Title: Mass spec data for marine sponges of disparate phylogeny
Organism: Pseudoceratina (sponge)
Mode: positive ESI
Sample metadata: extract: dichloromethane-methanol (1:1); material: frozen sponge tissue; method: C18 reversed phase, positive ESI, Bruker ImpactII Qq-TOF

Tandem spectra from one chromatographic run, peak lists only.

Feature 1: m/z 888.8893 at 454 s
HIGH at m/z 110.0716.
MID at m/z 885.8879; 886.8904.
LOW at m/z 884.8923; 111.0746; 153.0774; 109.0640; 127.0983; 546.9951.

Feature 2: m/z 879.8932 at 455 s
HIGH at m/z 110.0715.
LOW at m/z 879.8925; 153.0772; 109.0639; 127.0980; 544.9971.

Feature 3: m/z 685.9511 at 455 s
HIGH at m/z 120.0811; 685.9518; 683.9525.
MID at m/z 93.0576.
LOW at m/z 121.0866; 384.9495; 278.8851; 386.9479.

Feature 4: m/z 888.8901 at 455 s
HIGH at m/z 110.0716.
MID at m/z 885.8884; 886.8904.
LOW at m/z 884.8925; 111.0744; 153.0773; 109.0638; 546.9952; 127.0981; 888.8898.

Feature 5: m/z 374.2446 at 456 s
HIGH at m/z 188.1182; 374.2441; 290.1870.
MID at m/z 248.1393.
LOW at m/z 189.1208; 291.1912.

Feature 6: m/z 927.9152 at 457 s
HIGH at m/z 122.0714.
LOW at m/z 124.0508; 927.9153; 925.9178; 123.0746.

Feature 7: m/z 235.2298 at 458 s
HIGH at m/z 235.2292.
MID at m/z 233.2140.
LOW at m/z 81.0706.

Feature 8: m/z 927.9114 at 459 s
HIGH at m/z 122.0714.
MID at m/z 124.0507.
LOW at m/z 927.9130; 925.9161; 897.8707; 123.0742; 895.8736; 165.0769.

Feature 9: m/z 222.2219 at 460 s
HIGH at m/z 222.2216.
LOW at m/z 201.1974.

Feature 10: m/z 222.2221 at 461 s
HIGH at m/z 222.2216.
LOW at m/z 201.1982.

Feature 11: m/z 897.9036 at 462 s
HIGH at m/z 124.0871.
MID at m/z 897.9025; 109.0635; 110.0716; 895.9050; 141.1137.
LOW at m/z 97.0637; 167.0926; 559.0117; 125.0892; 475.9759; 459.9387; 457.9405; 533.0341.

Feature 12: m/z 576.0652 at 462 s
HIGH at m/z 178.1343.
MID at m/z 544.0386.
LOW at m/z 179.1374; 542.0405; 546.0382; 122.0719; 576.0644; 110.0722; 545.0421.

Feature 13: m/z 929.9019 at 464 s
HIGH at m/z 124.0509; 122.0716.
LOW at m/z 897.8710; 929.9023; 927.9105; 899.8683; 895.8729; 294.8796; 125.0537; 123.0742; 112.0506.

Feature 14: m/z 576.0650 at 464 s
HIGH at m/z 178.1341.
MID at m/z 544.0393.
LOW at m/z 122.0714; 179.1373; 542.0414; 576.0642; 546.0355; 110.0717; 545.0413; 136.1128; 195.1607.

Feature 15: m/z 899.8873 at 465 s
HIGH at m/z 109.0638; 97.0638.
MID at m/z 110.0710; 899.8849; 897.8875; 126.0905; 124.0870.
LOW at m/z 153.0771; 96.0559; 154.0846; 125.0829; 111.0780.

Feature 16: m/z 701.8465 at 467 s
HIGH at m/z 701.8450; 699.8469.
MID at m/z 278.8838.
LOW at m/z 276.8863; 280.8823; 352.9688; 378.9484; 110.0718; 138.0670.

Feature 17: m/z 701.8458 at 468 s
HIGH at m/z 701.8456; 699.8474.
MID at m/z 278.8839.
LOW at m/z 280.8821; 276.8862; 378.9488; 352.9680; 318.9148; 199.9648; 380.9455; 237.9985; 226.9869; 279.8874; 218.1051.

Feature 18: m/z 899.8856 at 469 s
HIGH at m/z 109.0638; 97.0637.
MID at m/z 110.0712; 899.8841; 897.8875; 126.0903.
LOW at m/z 153.0771; 895.8874; 125.0824; 96.0562; 124.0871; 154.0845; 896.8850.

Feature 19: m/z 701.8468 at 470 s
HIGH at m/z 701.8463; 699.8476.
MID at m/z 278.8842; 276.8867; 280.8817.
LOW at m/z 406.9434; 378.9479; 352.9690; 318.9157; 239.9960; 279.8867; 218.1055; 380.9459; 199.9656.

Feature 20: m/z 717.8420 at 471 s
HIGH at m/z 717.8410; 715.8426; 294.8791.
MID at m/z 292.8810; 296.8781.
LOW at m/z 378.9483; 352.9681; 380.9464; 278.8838; 376.9490; 350.9706; 276.8865; 295.8831; 226.9891.

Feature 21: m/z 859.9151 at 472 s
HIGH at m/z 406.9422; 859.9140.
MID at m/z 857.9158; 404.9448; 408.9410; 155.1178.
LOW at m/z 378.9112; 113.0711; 294.8788; 198.1232; 407.9460; 278.8840; 521.0197; 98.0601.

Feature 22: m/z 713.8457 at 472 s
HIGH at m/z 292.8807; 294.8793; 713.8458.
MID at m/z 378.9481; 376.9496; 352.9686; 296.8772; 278.8834.
LOW at m/z 350.9709; 276.8865; 224.9915; 295.8819; 366.9833; 318.9165.

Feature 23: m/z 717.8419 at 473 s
HIGH at m/z 717.8400; 294.8786; 715.8423.
MID at m/z 292.8809; 296.8766; 378.9472.
LOW at m/z 352.9688; 278.8840; 376.9495; 380.9451; 295.8824; 354.9663; 280.8818; 218.1051.

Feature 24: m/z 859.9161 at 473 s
HIGH at m/z 406.9423; 859.9130.
MID at m/z 857.9147; 404.9445; 408.9407; 155.1181.
LOW at m/z 407.9450; 113.0714; 378.9108; 198.1235; 294.8788; 278.8836; 98.0607; 405.9478.

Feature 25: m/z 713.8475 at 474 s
HIGH at m/z 292.8807; 294.8785; 713.8475.
MID at m/z 378.9476; 376.9508; 278.8839; 276.8855; 350.9710.
LOW at m/z 352.9686; 296.8769; 366.9843; 224.9911; 72.0815; 293.8843.

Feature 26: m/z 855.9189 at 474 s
HIGH at m/z 406.9424; 404.9445.
MID at m/z 155.1181; 855.9180; 408.9407.
LOW at m/z 113.0711; 198.1239; 378.9114; 294.8785; 376.9137; 292.8811; 405.9482; 98.0607; 278.8841.

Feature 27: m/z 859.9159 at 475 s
HIGH at m/z 406.9424; 859.9140.
MID at m/z 404.9445; 408.9408; 857.9161; 155.1180.
LOW at m/z 378.9114; 113.0711; 407.9456; 294.8783; 198.1238; 278.8837; 98.0606; 521.0222.

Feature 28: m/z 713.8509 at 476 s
HIGH at m/z 292.8811; 294.8787; 713.8503.
MID at m/z 376.9497; 378.9474; 72.0815; 278.8840; 276.8857.
LOW at m/z 350.9716; 296.8772; 366.9846; 352.9692; 224.9913; 711.8638.

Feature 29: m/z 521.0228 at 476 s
HIGH at m/z 521.0223; 155.1181.
MID at m/z 519.0239; 127.0868; 198.1238; 406.9431.
LOW at m/z 98.0607; 278.8847; 113.0708; 404.9449; 408.9415; 378.9109; 349.8850; 72.0812.

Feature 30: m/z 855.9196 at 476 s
HIGH at m/z 406.9431; 404.9444.
MID at m/z 155.1180; 855.9176; 198.1239; 408.9412; 113.0715.
LOW at m/z 294.8784; 378.9114; 292.8813; 405.9483; 376.9124; 278.8841; 407.9465.

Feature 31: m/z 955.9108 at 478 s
HIGH at m/z 205.1085; 110.0716.
MID at m/z 955.9105; 953.9122.
LOW at m/z 203.0929; 206.1114; 937.8995; 111.0774; 935.9017; 109.0638; 939.8976.

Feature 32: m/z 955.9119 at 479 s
HIGH at m/z 205.1084; 110.0716.
MID at m/z 955.9092; 953.9111.
LOW at m/z 203.0926; 206.1115; 111.0775; 937.8997; 935.9012; 109.0635; 939.8970.

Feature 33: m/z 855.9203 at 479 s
HIGH at m/z 406.9424; 404.9442.
MID at m/z 155.1178; 855.9178; 408.9417; 198.1246.
LOW at m/z 113.0714; 294.8788; 292.8804; 378.9115; 376.9129; 278.8838; 405.9482; 276.8852.

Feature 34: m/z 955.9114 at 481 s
HIGH at m/z 205.1083; 110.0716.
MID at m/z 955.9090; 953.9106.
LOW at m/z 203.0928; 206.1110; 111.0768; 937.8979; 939.8970; 109.0634; 935.9030.

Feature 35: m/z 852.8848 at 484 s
HIGH at m/z 95.0608; 138.0663; 852.8830.
MID at m/z 850.8841; 112.0872; 529.9849; 406.9422; 294.8784.
LOW at m/z 264.8680; 527.9883; 531.9832; 296.8765; 171.0402; 404.9447.

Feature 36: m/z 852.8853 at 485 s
HIGH at m/z 95.0609; 138.0663; 852.8826.
MID at m/z 112.0873; 850.8854; 529.9863.
LOW at m/z 294.8790; 406.9430; 264.8681; 296.8774; 531.9832; 527.9886; 171.0406; 404.9448.

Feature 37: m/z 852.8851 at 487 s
HIGH at m/z 95.0608; 138.0662; 852.8829.
MID at m/z 112.0872; 850.8844; 529.9861; 294.8790; 296.8766; 406.9418.
LOW at m/z 171.0402; 531.9845; 264.8675; 527.9875; 404.9449.

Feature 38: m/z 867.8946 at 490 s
HIGH at m/z 110.0715.
MID at m/z 867.8934.
LOW at m/z 865.8961; 153.0776; 406.9427; 127.0974; 111.0748; 138.0663; 519.0186; 461.9600.

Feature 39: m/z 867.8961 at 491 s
HIGH at m/z 110.0715.
MID at m/z 867.8946.
LOW at m/z 865.8958; 153.0771; 138.0668; 95.0608; 406.9421; 461.9590; 111.0746; 519.0165; 127.0983.

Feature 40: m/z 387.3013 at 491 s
HIGH at m/z 387.3008.
MID at m/z 346.2749.
LOW at m/z 218.1774; 234.2218.

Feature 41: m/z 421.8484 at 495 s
HIGH at m/z 376.2598; 234.2220.
MID at m/z 377.2637; 421.8484.
LOW at m/z 235.2281; 302.1873; 236.2373; 213.1983; 292.2012.

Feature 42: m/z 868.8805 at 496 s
HIGH at m/z 95.0609; 138.0663; 868.8780.
MID at m/z 112.0872; 866.8804; 529.9855; 527.9877; 531.9845.
LOW at m/z 504.0069; 264.8685; 110.0716; 294.8789; 376.2593; 422.9380.

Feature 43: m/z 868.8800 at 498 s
HIGH at m/z 95.0607; 138.0663; 868.8777.
MID at m/z 112.0871; 866.8787; 529.9859.
LOW at m/z 527.9883; 531.9838; 504.0061; 264.8677; 294.8783; 376.2595; 110.0716; 422.9369.

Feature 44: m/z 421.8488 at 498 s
HIGH at m/z 376.2593; 234.2216.
MID at m/z 377.2623; 421.8475.
LOW at m/z 235.2289; 302.1858; 394.2692; 235.7315; 119.0855; 292.2015; 293.1874.

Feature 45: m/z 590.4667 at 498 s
HIGH at m/z 402.8395; 376.2593; 403.3414.
MID at m/z 140.1434; 377.2625; 403.8434.
LOW at m/z 429.4198; 403.2187; 430.4241; 290.2845; 141.1464.

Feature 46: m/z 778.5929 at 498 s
HIGH at m/z 399.2451; 398.2415; 376.2594.
MID at m/z 400.2473; 402.8397; 590.4662; 429.4201; 403.3381; 590.9673; 775.4976; 377.2629; 140.1436.
LOW at m/z 430.4244; 591.4678.

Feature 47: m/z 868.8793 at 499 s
HIGH at m/z 95.0610; 138.0665; 868.8781.
MID at m/z 112.0875; 529.9862; 866.8798; 527.9884.
LOW at m/z 531.9847; 504.0074; 264.8690; 294.8793; 422.9384; 376.2600; 530.9882.

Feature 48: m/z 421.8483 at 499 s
HIGH at m/z 376.2596; 234.2219.
MID at m/z 421.8474; 377.2626; 235.2286.
LOW at m/z 302.1859; 292.2034; 235.7314; 378.2661; 213.1981; 394.2708.

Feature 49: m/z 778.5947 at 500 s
HIGH at m/z 399.2447; 398.2418.
MID at m/z 400.2476; 376.2595; 403.3363; 402.8409; 775.5001.
LOW at m/z 429.4214; 590.4680; 377.2621; 590.9674; 140.1434; 591.4695; 401.2502.

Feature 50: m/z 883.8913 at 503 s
HIGH at m/z 110.0717.
MID at m/z 883.8882.
LOW at m/z 881.8894; 153.0772; 519.0164; 111.0742; 461.9594; 127.0980; 422.9380; 544.9966.

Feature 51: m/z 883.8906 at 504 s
HIGH at m/z 110.0717.
MID at m/z 883.8901; 881.8914.
LOW at m/z 153.0775; 519.0188; 127.0977; 422.9380; 111.0740; 461.9600; 544.9981.

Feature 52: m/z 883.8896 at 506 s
HIGH at m/z 110.0716.
MID at m/z 883.8890.
LOW at m/z 881.8912; 153.0773; 519.0176; 111.0747; 422.9376; 127.0977; 544.9956.

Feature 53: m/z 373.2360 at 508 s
HIGH at m/z 373.2344.
MID at m/z 292.2018; 302.1860.
LOW at m/z 209.1285; 275.1747; 218.1292.

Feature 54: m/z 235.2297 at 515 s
HIGH at m/z 235.2290.
LOW at m/z 233.2136; 81.0704; 213.1981; 95.0859; 214.2050; 67.0555.

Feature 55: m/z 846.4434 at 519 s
HIGH at m/z 119.0857; 415.2117.
MID at m/z 432.2379; 437.1938; 135.0807; 416.2154.
LOW at m/z 438.1967; 120.0893; 281.1388; 433.2417; 147.0655; 129.0546.

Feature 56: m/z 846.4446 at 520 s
HIGH at m/z 119.0858; 415.2119.
MID at m/z 437.1938; 135.0806; 432.2381; 416.2162.
LOW at m/z 438.1968; 281.1390; 433.2408; 120.0892; 147.0652; 129.0548.

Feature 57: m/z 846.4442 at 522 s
HIGH at m/z 119.0860; 415.2120; 437.1942.
MID at m/z 135.0808; 432.2394; 416.2155.
LOW at m/z 438.1981; 281.1380; 120.0896; 433.2419; 147.0648; 129.0546.

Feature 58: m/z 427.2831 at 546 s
HIGH at m/z 98.9847; 173.0210.
MID at m/z 427.2825.

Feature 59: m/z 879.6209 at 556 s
HIGH at m/z 440.3132.
MID at m/z 441.3166; 462.2952.
LOW at m/z 405.2376; 879.6171.

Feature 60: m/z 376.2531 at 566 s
HIGH at m/z 126.0225.
MID at m/z 376.2534.
LOW at m/z 108.0116.

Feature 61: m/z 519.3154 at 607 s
HIGH at m/z 184.0730.
LOW at m/z 145.0498; 519.3133; 124.9998; 86.0966.

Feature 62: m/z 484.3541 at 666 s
HIGH at m/z 484.3529.
MID at m/z 358.2491; 400.2955; 98.9844.
LOW at m/z 401.2994; 340.2387; 188.1179; 359.2514; 173.0211; 322.2276; 176.1181; 481.9745; 95.0614; 278.8830.

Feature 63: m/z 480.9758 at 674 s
HIGH at m/z 400.2956.
MID at m/z 358.2482; 401.2994.
LOW at m/z 340.2376; 110.0714; 480.9756; 122.0712; 188.1179; 278.8826; 359.2527; 276.8870.

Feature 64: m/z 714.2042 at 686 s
HIGH at m/z 268.2635.
MID at m/z 138.0663; 714.2048; 712.2059; 95.0606; 269.2676.
LOW at m/z 504.0070; 112.0867; 446.9467; 506.0050; 448.9471; 502.0081; 282.2789.

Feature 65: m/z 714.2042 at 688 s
HIGH at m/z 268.2632; 714.2051.
MID at m/z 138.0661; 712.2056; 95.0607; 269.2670; 504.0065.
LOW at m/z 446.9486; 112.0869; 506.0056; 502.0085; 282.2787; 370.2348; 448.9476.

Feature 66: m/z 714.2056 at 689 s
HIGH at m/z 268.2629.
MID at m/z 714.2038; 138.0659; 712.2060; 95.0606; 269.2662.
LOW at m/z 504.0066; 446.9478; 112.0871; 282.2786; 506.0061; 444.9478; 139.0686; 502.0080.

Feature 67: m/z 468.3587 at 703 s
HIGH at m/z 468.3586.
MID at m/z 426.3105.
LOW at m/z 246.1963; 258.1952; 244.1808; 427.3145.

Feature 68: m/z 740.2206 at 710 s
HIGH at m/z 294.2791; 740.2213; 138.0663.
MID at m/z 738.2233; 295.2823; 95.0607.
LOW at m/z 504.0083; 446.9487; 506.0055; 502.0110; 112.0867; 444.9522.

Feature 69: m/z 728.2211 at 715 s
HIGH at m/z 282.2786; 138.0659; 728.2195.
MID at m/z 375.2139; 726.2215; 95.0603; 283.2824.
LOW at m/z 504.0063; 446.9464; 376.2173; 506.0055; 112.0868; 502.0069; 444.9476.

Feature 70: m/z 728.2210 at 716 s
HIGH at m/z 282.2781; 138.0657; 728.2180.
MID at m/z 726.2205; 95.0603; 283.2817; 375.2137.
LOW at m/z 504.0056; 446.9475; 506.0045; 112.0866; 502.0069; 444.9483; 376.2176.

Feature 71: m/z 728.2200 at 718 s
HIGH at m/z 282.2778; 728.2177; 138.0654.
MID at m/z 726.2196; 95.0602; 283.2810.
LOW at m/z 504.0043; 446.9472; 502.0078; 506.0028; 112.0866; 375.2124; 444.9493.

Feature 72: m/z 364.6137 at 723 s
HIGH at m/z 95.0605.
MID at m/z 138.0661; 112.0869; 282.2790.
LOW at m/z 253.0076; 96.0635; 264.8676; 82.0527; 165.0768; 283.2822; 95.0857.

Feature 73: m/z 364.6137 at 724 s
HIGH at m/z 95.0605.
MID at m/z 138.0662; 112.0869; 282.2791.
LOW at m/z 253.0080; 264.8678; 82.0529; 96.0638; 283.2823; 165.0767; 95.0857.

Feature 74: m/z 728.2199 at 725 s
HIGH at m/z 282.2790; 728.2212.
MID at m/z 138.0660; 726.2229; 95.0606; 283.2826.
LOW at m/z 504.0066; 446.9492; 502.0089; 506.0053; 112.0869; 444.9510.

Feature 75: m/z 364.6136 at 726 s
HIGH at m/z 95.0607.
MID at m/z 138.0663; 112.0872; 282.2796.
LOW at m/z 253.0086; 264.8688; 82.0530; 96.0637; 283.2825; 165.0770.

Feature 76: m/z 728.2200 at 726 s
HIGH at m/z 282.2792; 728.2217.
MID at m/z 138.0662; 726.2238; 283.2827; 95.0606.
LOW at m/z 504.0070; 446.9494; 502.0091; 506.0053; 444.9514; 112.0870; 448.9476.

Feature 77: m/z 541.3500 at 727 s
HIGH at m/z 184.0733; 369.3365.
MID at m/z 538.3873; 370.3404.
LOW at m/z 539.3914; 125.0000; 185.0762; 86.0972.

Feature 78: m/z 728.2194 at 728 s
HIGH at m/z 282.2785; 728.2202.
MID at m/z 138.0659; 726.2217; 95.0604; 283.2821.
LOW at m/z 504.0062; 446.9485; 502.0077; 506.0041; 112.0869; 444.9505; 448.9462.

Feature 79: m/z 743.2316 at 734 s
HIGH at m/z 282.2787; 110.0713; 743.2310.
MID at m/z 741.2320; 461.9594; 283.2824.
LOW at m/z 153.0768; 459.9622; 463.9583; 294.2796; 127.0974; 138.0652.

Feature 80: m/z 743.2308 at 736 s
HIGH at m/z 282.2787; 110.0713; 743.2304.
MID at m/z 741.2319; 461.9599; 283.2827.
LOW at m/z 153.0767; 459.9612; 463.9583; 127.0983; 294.2791.

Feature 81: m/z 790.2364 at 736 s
HIGH at m/z 344.2947; 138.0658; 790.2354.
MID at m/z 95.0607; 345.2980; 788.2377; 504.0072.
LOW at m/z 446.9474; 502.0067; 506.0032; 444.9501; 112.0868; 415.2823; 294.2797.

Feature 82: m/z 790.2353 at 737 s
HIGH at m/z 344.2946; 138.0662; 790.2365.
MID at m/z 95.0603; 788.2391; 345.2979; 504.0065.
LOW at m/z 446.9485; 502.0090; 112.0856; 415.2821; 506.0061; 448.9481; 139.0694.

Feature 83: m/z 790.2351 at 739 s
HIGH at m/z 344.2947; 138.0659; 790.2366.
MID at m/z 95.0606; 345.2982; 788.2385; 504.0072.
LOW at m/z 446.9484; 506.0044; 112.0871; 502.0085; 444.9503; 448.9467; 139.0698.

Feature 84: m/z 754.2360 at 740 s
HIGH at m/z 308.2946.
MID at m/z 754.2355; 138.0661; 752.2373; 95.0602; 309.2979.
LOW at m/z 504.0065; 282.2796; 502.0081; 112.0870; 446.9497; 506.0039; 444.9503; 110.0709.

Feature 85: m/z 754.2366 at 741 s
HIGH at m/z 308.2943; 138.0659; 754.2357.
MID at m/z 752.2388; 309.2982; 95.0603.
LOW at m/z 504.0072; 446.9480; 282.2785; 112.0859; 502.0083; 506.0041; 444.9505.

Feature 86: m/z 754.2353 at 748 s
HIGH at m/z 308.2948; 754.2369.
MID at m/z 138.0661; 752.2388; 309.2981; 95.0607.
LOW at m/z 504.0071; 446.9489; 502.0084; 506.0062; 112.0868; 448.9476; 444.9512.

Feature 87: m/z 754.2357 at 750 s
HIGH at m/z 308.2945; 138.0659.
MID at m/z 754.2361; 95.0604; 752.2380; 309.2980.
LOW at m/z 504.0065; 446.9483; 502.0092; 506.0044; 112.0868; 444.9513; 448.9472.

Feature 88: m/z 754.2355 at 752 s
HIGH at m/z 308.2942.
MID at m/z 138.0657; 754.2355; 95.0604; 752.2372; 309.2975.
LOW at m/z 504.0063; 446.9478; 502.0082; 506.0038; 444.9501; 112.0867; 448.9466.

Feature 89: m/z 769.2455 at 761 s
HIGH at m/z 110.0711; 308.2945; 769.2468.
MID at m/z 320.2945; 767.2467; 461.9586; 138.0659; 766.2369; 309.2971; 153.0768.
LOW at m/z 463.9565; 321.2980; 459.9613; 95.0604.

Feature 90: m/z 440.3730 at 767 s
HIGH at m/z 440.3737.
MID at m/z 85.0285.

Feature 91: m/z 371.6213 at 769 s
HIGH at m/z 95.0604.
MID at m/z 138.0661; 112.0868; 296.2945.
LOW at m/z 253.0074; 96.0644; 82.0527; 264.8687; 95.0854; 165.0771; 297.2972; 252.0084; 109.1010.
